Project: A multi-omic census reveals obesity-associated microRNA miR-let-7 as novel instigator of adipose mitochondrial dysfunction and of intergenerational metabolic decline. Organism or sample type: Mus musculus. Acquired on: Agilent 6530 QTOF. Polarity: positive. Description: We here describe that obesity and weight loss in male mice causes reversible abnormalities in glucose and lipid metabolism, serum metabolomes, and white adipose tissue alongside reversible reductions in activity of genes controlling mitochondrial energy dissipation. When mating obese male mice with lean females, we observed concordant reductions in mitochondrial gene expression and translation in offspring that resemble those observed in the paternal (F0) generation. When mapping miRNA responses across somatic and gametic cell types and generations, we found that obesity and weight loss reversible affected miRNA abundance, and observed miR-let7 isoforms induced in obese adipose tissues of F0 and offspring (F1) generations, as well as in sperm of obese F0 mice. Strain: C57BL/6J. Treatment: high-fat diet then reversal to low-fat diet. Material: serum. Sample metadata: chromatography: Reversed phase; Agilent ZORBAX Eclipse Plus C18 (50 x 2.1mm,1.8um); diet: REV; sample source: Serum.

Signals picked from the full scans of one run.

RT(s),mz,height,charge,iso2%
353,320.184,1.2e3,-,-
355,471.178,1.1e3,-,-
355,274.201,7.5e2,-,-
355,156.042,7.0e2,-,-
356,614.182,8.1e2,-,-
356,685.166,7.3e2,-,-
356,352.224,3.0e3,1,-
357,274.192,1.4e3,-,-
357,441.300,1.6e3,-,-
358,199.168,1.6e3,-,-
358,451.194,1.2e3,-,-
358,276.160,1.2e3,-,-
358,537.190,9.4e2,-,-
358,223.987,7.9e2,-,-
358,274.144,3.0e3,-,-
359,515.203,1.6e3,-,-
359,420.309,1.2e3,-,-
359,575.142,1.1e3,1,-
359,223.992,7.5e2,-,-
359,189.089,8.4e2,-,-
359,317.197,1.8e3,-,-
359,213.145,1.5e3,-,-
359,924.011,7.4e2,-,-
360,419.317,2.8e3,-,-
360,339.176,1.9e3,-,-
360,227.125,1.2e3,-,-
360,81.521,7.3e2,-,-
360,302.138,2.1e3,-,-
360,492.278,8.7e2,-,-
360,448.254,2.2e3,-,-
360,546.359,7.3e2,-,-
361,149.022,9.1e2,-,-
361,261.123,7.8e2,-,-
361,104.106,7.7e2,-,-
361,404.229,3.4e3,-,-
361,441.294,1.6e3,-,-
361,583.253,1.5e3,-,-
361,368.207,1.0e3,-,-
362,619.168,2.1e3,1,-
362,365.167,1.6e3,-,-
